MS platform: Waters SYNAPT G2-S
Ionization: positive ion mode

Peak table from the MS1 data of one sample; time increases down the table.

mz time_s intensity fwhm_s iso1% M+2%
119.060 100 5.4e2 8 - -
222.019 102 8.1e2 13 - -
203.117 102 7.3e2 7 - -
181.133 103 1.4e3 7 - -
136.049 103 7.6e2 8 - -
297.122 103 5.4e2 12 - -
131.084 103 4.1e2 11 - -
139.123 105 1.1e3 5 - -
300.216 105 9.4e2 7 - -
326.072 105 6.1e2 18 - -
133.075 105 4.9e2 9 - -
121.076 106 8.8e2 7 - -
218.012 106 7.5e2 21 - -
136.048 106 7.5e2 23 - -
178.133 106 6.5e2 8 - -
478.291 106 4.1e2 8 - -
154.097 107 6.4e2 7 - -
305.301 107 6.0e2 18 - -
228.126 107 4.5e2 28 - -
323.159 107 4.1e2 4 - -
410.179 109 2.2e3 9 - -
152.107 109 2.0e3 19 - -
184.133 109 1.1e3 5 - -
151.075 109 7.8e2 10 - -
141.102 109 7.6e2 11 - -
143.082 109 7.1e2 7 - -
211.144 109 5.2e2 14 - -
124.076 110 2.0e3 6 - -
258.108 110 1.9e3 15 - -
162.055 110 1.9e3 29 - -
169.133 110 1.5e3 10 - -
213.123 110 1.4e3 9 - -
208.071 110 1.1e3 13 - -
319.128 110 9.9e2 8 - -
224.128 110 9.8e2 21 - -
197.128 110 7.5e2 11 - -
309.110 110 6.8e2 17 - -
256.119 110 6.7e2 11 - -
411.188 110 6.2e2 6 - -
218.116 110 4.9e2 10 - -
196.133 110 4.4e2 11 - -
226.082 111 1.8e3 16 - -
457.088 111 1.5e3 5 - -
134.097 111 1.5e3 18 - -
185.070 111 1.5e3 21 - -
124.050 111 1.3e3 9 - -
441.114 111 1.3e3 7 - -
519.111 111 1.3e3 10 - -
150.054 111 1.2e3 14 - -
275.109 111 1.2e3 9 - -
180.149 111 1.2e3 7 - -
319.125 111 1.1e3 10 - -
194.081 111 1.1e3 13 - -
223.169 111 1.0e3 14 - -
394.150 111 9.3e2 4 - -
158.128 111 9.2e2 4 - -
177.054 111 8.8e2 30 - -
170.081 111 8.6e2 8 - -
240.123 111 7.7e2 7 - -
134.027 111 7.6e2 5 - -
187.123 111 7.6e2 23 - -
229.119 111 7.6e2 10 - -
162.091 111 7.6e2 19 - -
145.133 111 7.1e2 5 - -
233.128 111 7.0e2 12 - -
249.070 111 7.0e2 6 - -
167.056 111 6.7e2 7 - -
281.149 111 6.6e2 10 - -
208.064 111 6.0e2 11 - -
335.098 111 5.9e2 10 - -
147.055 111 5.9e2 10 - -
153.091 111 5.7e2 13 - -
272.063 111 5.6e2 16 - -
191.143 111 5.6e2 38 - -
184.109 111 5.5e2 7 - -
275.137 111 5.3e2 9 - -
208.133 111 5.2e2 16 - -
209.104 111 5.0e2 7 - -
173.133 111 4.9e2 19 - -
125.096 111 4.8e2 21 - -
145.029 111 4.5e2 28 - -
268.153 111 4.3e2 11 - -
245.094 111 4.2e2 7 - -
246.023 111 4.2e2 4 - -
180.088 112 2.2e3 21 - -
172.039 112 2.1e3 29 15 -
170.092 112 1.8e3 9 - -
251.138 112 1.8e3 28 - -
239.139 112 1.7e3 17 - -
372.237 112 1.6e3 7 23 -
271.092 112 1.5e3 18 - -
209.128 112 1.4e3 7 - -
308.104 112 1.3e3 14 - -
374.253 112 1.3e3 7 - -
299.159 112 1.3e3 9 - -
269.075 112 1.2e3 9 - -
344.206 112 1.1e3 10 - -
123.117 112 1.0e3 7 - -
154.072 112 1.0e3 9 - -
182.081 112 1.0e3 13 - -
